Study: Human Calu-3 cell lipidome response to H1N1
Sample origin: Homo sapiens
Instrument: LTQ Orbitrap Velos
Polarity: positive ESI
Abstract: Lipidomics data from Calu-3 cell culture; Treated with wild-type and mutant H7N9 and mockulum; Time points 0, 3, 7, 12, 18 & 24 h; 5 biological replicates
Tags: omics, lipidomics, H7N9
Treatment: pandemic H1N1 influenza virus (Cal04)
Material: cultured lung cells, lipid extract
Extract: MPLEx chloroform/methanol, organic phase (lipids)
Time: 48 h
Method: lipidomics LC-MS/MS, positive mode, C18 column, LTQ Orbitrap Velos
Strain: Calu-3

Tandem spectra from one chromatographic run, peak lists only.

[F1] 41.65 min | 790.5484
605.6629 1000 | 435.2144 233 | 463.3601 214 | 649.7394 112 | 772.6206 95 | 731.7012 95 | 184.0775 74 | 773.5367 62 | 692.7911 59 | 591.4608 57 | 481.3972 56 | 732.5919 44 | 776.8363 44 | 747.5245 42

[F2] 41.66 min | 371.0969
195.0331 1000 | 116.9664 200 | 285.0056 175 | 355.0650 132 | 310.9920 79 | 268.9457 76 | 329.0028 65

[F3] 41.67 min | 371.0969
355.0394 1000 | 259.1155 373 | 328.9708 127 | 241.0618 105 | 128.9756 81 | 146.9811 59 | 353.2470 55

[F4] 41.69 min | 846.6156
661.7953 1000 | 829.7003 300 | 773.5366 160 | 787.6553 148 | 802.9460 134 | 759.5861 130 | 761.1752 113 | 828.5768 98 | 660.9253 96 | 788.5176 83 | 508.3071 69 | 820.5942 66 | 786.4392 66 | 627.3849 60 | 639.8207 55 | 534.4451 55 | 726.7748 54 | 767.4393 54 | 810.5426 49 | 547.5864 47 | 628.4826 44 | 184.0660 42

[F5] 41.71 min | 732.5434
184.0234 1000 | 714.5894 321 | 715.5183 134 | 673.3026 114 | 591.6571 85 | 547.5826 80 | 671.8646 59 | 353.2928 54 | 514.3730 51 | 647.7323 49

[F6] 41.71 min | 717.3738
219.1712 1000 | 184.0707 237 | 217.1555 171 | 163.1094 126 | 177.0886 82 | 179.1037 56 | 161.0940 43

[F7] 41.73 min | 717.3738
482.2397 1000 | 217.0867 946 | 644.2285 599 | 700.4608 417 | 184.1723 396 | 219.1165 362 | 699.5448 344 | 522.2339 287 | 484.2360 243 | 673.2902 199 | 163.1466 143 | 659.5948 113 | 708.7010 109 | 588.3358 107 | 619.4818 103 | 645.0009 96 | 179.0496 91 | 378.4556 88 | 698.9225 83 | 657.5958 82 | 503.2924 82 | 161.0406 76

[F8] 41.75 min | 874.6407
689.8132 1000 | 787.5790 363 | 856.6655 135 | 689.2075 123 | 590.6415 110 | 842.5779 90 | 712.5289 88 | 838.6545 81 | 818.5968 76 | 857.7623 64 | 816.5789 58 | 785.6786 55 | 866.9111 51 | 423.0253 50 | 789.6041 49 | 814.5248 47 | 790.3135 45 | 652.3992 43 | 594.5520 42 | 592.6228 41

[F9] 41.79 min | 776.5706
758.5638 1000 | 183.9777 994 | 759.3431 106 | 591.5927 74

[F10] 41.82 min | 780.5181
184.0705 1000 | 597.4756 318 | 146.9795 211 | 721.4673 113 | 562.2410 56 | 575.5020 42

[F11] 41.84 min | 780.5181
721.5154 1000 | 724.4218 187 | 762.5709 149 | 720.4651 99 | 695.6458 86 | 763.6069 71 | 597.4745 71 | 562.4281 68 | 682.6371 65 | 184.0801 56 | 752.6837 55 | 737.6675 55 | 639.4796 55 | 603.6930 45 | 677.0669 45

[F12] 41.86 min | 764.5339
746.5872 1000 | 579.5195 532 | 623.5606 408 | 184.0446 275 | 705.5383 174 | 720.3535 166 | 729.7072 144 | 733.0516 144 | 747.6289 121 | 683.3557 113 | 701.6539 107 | 680.8781 106 | 755.4961 102 | 508.7440 99 | 656.9987 96 | 666.6063 84 | 704.5330 83 | 629.7013 79 | 708.5684 79 | 721.5021 77 | 682.3433 74 | 557.6233 73

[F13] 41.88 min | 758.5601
740.5360 1000 | 183.9983 492 | 503.0505 158 | 699.5784 124 | 281.0169 116 | 617.5971 87 | 429.1703 79 | 504.1332 65 | 741.2737 62 | 573.6119 52

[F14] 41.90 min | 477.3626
460.3622 1000 | 459.5036 533 | 458.6625 339 | 419.3152 157 | 417.3210 129 | 468.5679 112 | 420.4141 109 | 413.8777 74 | 392.2722 66 | 347.2400 64 | 363.1727 60 | 249.2602 58 | 287.0508 53 | 387.4503 51 | 401.4021 48 | 331.3054 48 | 365.6924 47 | 418.3001 46 | 370.0969 45 | 315.1971 44 | 415.0720 42 | 334.2832 41

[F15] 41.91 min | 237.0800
195.0333 1000 | 116.9665 766 | 134.9768 105 | 237.0800 68

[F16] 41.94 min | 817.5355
184.0705 1000 | 195.0002 247 | 505.2274 105 | 380.2400 99 | 185.0752 58 | 768.3439 42 | 275.3097 40

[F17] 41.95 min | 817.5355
645.5836 1000 | 505.3241 758 | 688.3763 707 | 632.7548 590 | 744.5010 558 | 184.0421 533 | 799.7451 397 | 433.1462 395 | 759.5983 358 | 463.2864 353 | 758.4918 347 | 623.6503 334 | 599.5475 321 | 632.1300 298 | 589.5485 259 | 699.5814 253 | 337.2804 239 | 800.4459 228 | 732.3020 201 | 774.3092 185 | 733.4927 183 | 629.6986 176

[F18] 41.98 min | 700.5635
682.5612 1000 | 520.5681 241 | 683.5947 169 | 538.5648 116 | 184.0193 109 | 615.2480 71 | 364.1981 66 | 665.6171 62 | 640.0035 59 | 597.4725 47 | 642.3050 45 | 664.4280 42

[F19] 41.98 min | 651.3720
363.1672 1000 | 307.1053 382 | 159.0782 276 | 311.2901 245 | 147.0785 149 | 419.2290 142 | 651.3711 130 | 184.0707 128 | 296.2179 115 | 251.0428 63 | 131.0838 43

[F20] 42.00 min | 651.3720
363.1328 1000 | 419.2067 757 | 475.2474 211 | 311.2441 179 | 296.2173 167 | 307.0916 93 | 595.4502 65 | 159.0655 56

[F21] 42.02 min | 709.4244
184.0870 1000 | 691.3966 883 | 690.6071 578 | 692.4385 499 | 611.5844 478 | 589.6053 379 | 649.4441 359 | 651.1084 358 | 631.3551 260 | 699.9789 256 | 693.0887 233 | 664.8344 221 | 673.5226 195 | 648.4172 193 | 674.3160 191 | 517.5789 179 | 681.5172 169 | 515.4601 163 | 633.3068 159 | 483.1329 154 | 624.0967 149 | 568.5689 144

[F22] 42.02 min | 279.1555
149.0211 1000 | 223.0480 243 | 261.2166 224 | 95.0845 186 | 201.0423 151 | 109.0995 134 | 137.1308 99 | 179.0333 96

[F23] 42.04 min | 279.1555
205.0166 1000 | 261.1994 524 | 167.0863 299 | 149.0655 254 | 219.1525 115 | 243.2006 85 | 262.1333 82 | 233.2344 75 | 201.1049 73 | 251.1696 72 | 236.2719 65 | 247.2602 46

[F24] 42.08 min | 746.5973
183.9980 1000 | 605.6053 234 | 728.4124 92 | 729.4272 76 | 364.2297 74

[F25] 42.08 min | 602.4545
327.2482 1000 | 299.2175 973 | 111.0425 277 | 129.0528 212 | 101.0584 112 | 169.0834 48

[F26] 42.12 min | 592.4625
104.1057 1000 | 592.4606 353 | 184.0706 191

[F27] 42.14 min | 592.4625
575.3688 1000 | 583.8140 588 | 574.2974 529 | 576.1277 261 | 561.9109 254 | 531.5231 252 | 549.1851 222 | 556.5013 197 | 505.4968 175 | 584.5444 168 | 184.0310 146 | 515.4483 139 | 532.4194 133 | 533.4001 130 | 534.2604 125 | 503.5089 107 | 557.4692 99 | 462.2188 93 | 551.2768 92 | 527.4890 80 | 448.0627 80 | 451.7933 77

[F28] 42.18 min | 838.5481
620.4380 1000 | 653.6088 830 | 751.6554 778 | 820.5143 741 | 782.3242 686 | 779.7085 502 | 631.6539 326 | 780.5541 237 | 655.6821 221 | 207.9821 218 | 778.8501 213 | 754.3649 190 | 807.3665 170 | 740.4863 164 | 758.6709 148 | 402.1441 130 | 511.0932 119 | 424.4826 113 | 300.1636 110 | 482.3401 105 | 619.7934 98 | 819.3192 98

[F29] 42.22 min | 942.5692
857.4471 1000 | 924.7156 880 | 923.9340 862 | 925.6854 664 | 885.8379 590 | 920.8247 589 | 786.2864 587 | 855.6426 521 | 724.6357 512 | 882.6842 498 | 639.3193 460 | 864.8224 444 | 884.4178 437 | 898.6471 387 | 889.2063 346 | 645.4051 323 | 822.6245 321 | 821.7397 299 | 683.8958 292 | 880.6128 264 | 752.3999 262 | 791.4756 261

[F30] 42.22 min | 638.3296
582.2374 1000 | 526.1755 370 | 581.2333 126 | 393.0815 110 | 525.1729 110 | 394.0851 96 | 337.0205 73

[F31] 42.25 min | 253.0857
168.9815 1000 | 108.9250 731 | 229.9203 495 | 116.9665 452 | 195.0332 407 | 132.9614 218 | 150.9535 147 | 126.9354 142 | 192.9998 136 | 239.9157 133 | 109.0994 117 | 211.0280 112 | 95.0844 84 | 235.1631 76 | 196.1666 69 | 235.1993 49 | 207.2084 46 | 150.9713 46 | 123.1155 44 | 235.2188 41 | 135.1149 41 | 137.1297 41

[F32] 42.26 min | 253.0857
195.0906 1000 | 235.1697 833 | 210.9787 662 | 192.9198 364 | 59.0619 317 | 217.2746 113 | 168.9738 113 | 175.1419 67 | 177.0124 57 | 197.1851 54 | 196.1384 42

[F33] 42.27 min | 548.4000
376.3884 1000 | 394.3985 505 | 548.3986 270 | 530.3891 239 | 474.3638 161 | 155.0083 64

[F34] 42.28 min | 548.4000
530.3908 1000 | 394.3925 294 | 531.3629 107 | 376.3596 48 | 505.3375 47

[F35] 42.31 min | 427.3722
111.0425 1000 | 129.0528 624 | 101.0584 588 | 147.0626 64

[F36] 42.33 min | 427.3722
269.1724 1000 | 287.1998 216 | 128.9779 146 | 409.3338 70

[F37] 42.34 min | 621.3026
621.3007 1000 | 433.1477 267 | 509.1774 258 | 271.2015 210 | 279.1105 156 | 453.1163 123 | 335.1724 113 | 215.1398 101 | 223.0483 98 | 565.2426 36 | 377.0869 36 | 213.1606 33 | 159.0781 32 | 147.1149 31 | 243.1707 30 | 193.0380 29 | 321.0250 18 | 295.1046 18 | 397.0552 18 | 241.1923 17 | 244.9934 17 | 239.0431 13

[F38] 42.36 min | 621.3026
565.2485 1000 | 509.2158 380 | 335.1559 174 | 271.1615 139 | 433.2109 121 | 241.1509 68 | 279.1077 43

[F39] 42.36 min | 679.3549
184.0706 1000 | 185.0741 132 | 133.0849 85 | 292.2310 77 | 309.2752 71 | 634.4623 58 | 419.0752 58 | 615.8497 54 | 106.0247 54 | 525.5496 52

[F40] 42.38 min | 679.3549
662.5752 1000 | 661.5926 557 | 184.1139 279 | 619.5241 191 | 505.5186 176 | 567.4405 161 | 660.9105 159 | 618.8503 132 | 575.0307 128 | 650.6719 117 | 621.0564 112 | 549.1050 100 | 620.3818 95 | 420.9656 94 | 307.3199 85 | 411.2421 78 | 617.3138 78 | 473.1484 76 | 601.3010 72 | 173.0697 72 | 536.4288 72 | 296.1884 71

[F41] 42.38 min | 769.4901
311.2537 1000 | 339.2844 897 | 431.2104 729 | 120.9644 722 | 459.2418 680 | 184.0704 431 | 313.2693 196 | 337.2695 195 | 457.2255 159 | 333.2354 119 | 361.2664 114 | 433.2272 109 | 194.9998 97 | 359.2482 41 | 185.0744 40

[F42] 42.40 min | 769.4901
431.1884 1000 | 459.2237 965 | 457.2760 215 | 710.6733 165 | 751.5961 143 | 433.2373 134 | 709.5093 55 | 311.2107 51

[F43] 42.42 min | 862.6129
775.6272 1000 | 844.6918 768 | 742.6469 235 | 845.4956 228 | 677.4283 226 | 832.3406 182 | 806.5901 158 | 788.7343 149 | 479.5568 147 | 826.7089 137 | 804.7194 132 | 778.8958 121 | 819.4233 118 | 715.3613 112 | 777.7368 104 | 520.6017 98 | 580.6127 93 | 758.7899 93 | 321.1814 90 | 507.0552 90 | 657.4078 85 | 425.4557 85

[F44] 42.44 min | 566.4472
104.1058 1000 | 566.4467 415 | 184.0708 160

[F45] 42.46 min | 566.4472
510.1911 1000 | 548.5038 802 | 549.4921 764 | 505.4725 392 | 508.0790 281 | 509.2289 185 | 521.6880 178 | 506.6807 137 | 550.3669 118 | 455.4175 105 | 489.4614 100 | 522.8997 97 | 503.5058 96 | 335.4058 91 | 467.2761 87 | 478.7304 86 | 453.3696 81 | 336.2411 80 | 283.8931 78 | 372.1714 76 | 520.4973 74 | 424.3321 73

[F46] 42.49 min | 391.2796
279.1097 1000 | 148.9984 774 | 113.0808 253 | 261.0374 219 | 166.9557 170 | 71.0776 67 | 373.4195 55

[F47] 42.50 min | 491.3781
473.3731 1000 | 474.1936 501 | 431.2576 268 | 407.0454 193 | 432.5211 188 | 455.1650 173 | 479.6826 122 | 447.1629 118 | 386.7677 111 | 449.1212 95 | 253.1082 81 | 406.0159 80 | 483.1200 76 | 400.9113 74 | 433.3110 71 | 429.3952 70 | 375.9438 69 | 453.0597 66 | 384.1662 65 | 437.3943 64 | 418.8531 61 | 281.0311 60

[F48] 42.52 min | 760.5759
184.0140 1000 | 619.6378 435 | 742.5916 415 | 743.6853 53 | 575.6509 48 | 496.4501 43 | 505.2028 41 | 601.6042 40

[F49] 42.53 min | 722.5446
722.5436 1000 | 184.0707 129 | 185.0744 19 | 504.1678 10 | 133.0841 9 | 186.0749 7 | 247.2026 5

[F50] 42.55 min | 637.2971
581.2346 1000 | 525.1720 565 | 393.0809 294 | 337.0191 171 | 469.1114 106 | 637.2953 96 | 184.0706 51 | 147.1149 41

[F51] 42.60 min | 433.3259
98.9830 1000 | 149.0213 465 | 210.9469 193 | 208.9503 145

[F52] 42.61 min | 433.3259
320.8900 1000 | 289.0751 874 | 275.0921 811 | 322.9203 780 | 141.0526 648 | 127.0358 533 | 293.1136 500 | 307.1153 395 | 99.1368 157 | 318.9422 124 | 416.3412 112 | 208.9583 87 | 149.0500 82 | 210.9037 77 | 415.4585 70 | 322.0538 66

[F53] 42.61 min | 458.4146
174.1465 1000 | 458.4143 870 | 325.3060 516 | 156.1362 160 | 440.4043 53

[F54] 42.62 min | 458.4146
325.3140 1000 | 174.0956 499 | 440.4181 112 | 156.0981 60

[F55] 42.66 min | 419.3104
275.0757 1000 | 127.0516 320 | 148.9162 301 | 293.1650 255 | 401.2969 59 | 85.1164 45 | 273.9735 41

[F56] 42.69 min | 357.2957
316.8536 1000 | 115.0374 312 | 267.9640 310 | 326.8488 220 | 227.9227 139 | 287.0036 88 | 317.8537 44

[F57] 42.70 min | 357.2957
245.1785 1000 | 114.9787 340 | 339.2684 340 | 227.1450 169 | 133.0424 130 | 340.2706 113 | 297.0953 75 | 313.0739 57 | 315.2455 52 | 268.9641 51 | 348.8727 51 | 311.1973 41

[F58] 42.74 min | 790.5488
605.5248 1000 | 772.6746 266 | 463.3023 175 | 435.2637 174 | 461.2334 164 | 773.6471 153 | 649.5542 124 | 703.6434 106 | 731.5469 105 | 755.1570 61 | 591.4955 57 | 729.3280 56 | 453.1672 48 | 637.5383 46 | 437.2287 44 | 730.7911 42

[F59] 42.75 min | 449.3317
393.0822 1000 | 409.7824 873 | 358.8923 649 | 109.0751 542 | 109.1010 326 | 322.6854 273 | 211.1364 271 | 248.2354 270 | 261.7496 253 | 148.1371 242 | 256.8838 234 | 332.2380 233 | 158.9529 228 | 117.0087 223

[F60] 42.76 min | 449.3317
393.1276 1000 | 431.2087 368 | 329.2419 107 | 364.0110 69 | 406.0590 66 | 432.2576 62 | 389.2229 56 | 391.3534 56 | 351.0264 49

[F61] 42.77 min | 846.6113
184.0707 1000 | 264.2650 834 | 265.2683 748 | 266.2716 141 | 252.2635 119 | 663.4965 99 | 253.2703 83 | 522.5104 83 | 164.9182 67 | 506.5110 67 | 604.3088 50 | 247.2560 48 | 357.0259 47 | 331.0814 47 | 167.1024 47 | 189.0996 45 | 218.8959 45 | 556.1989 43

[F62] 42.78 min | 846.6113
661.7141 1000 | 787.5664 406 | 504.6826 341 | 510.4689 248 | 522.5970 207 | 786.7583 174 | 828.6619 163 | 507.2101 159 | 506.3672 149 | 503.8605 143 | 564.4877 128 | 520.5073 125 | 722.6948 115 | 803.3035 106 | 759.6489 106 | 810.6694 103 | 748.4628 99 | 605.7279 98 | 521.5177 96 | 265.2399 92 | 608.4502 91 | 460.3205 83

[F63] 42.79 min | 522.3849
350.3731 1000 | 368.3834 377 | 522.3837 123 | 504.3740 120 | 448.3488 112
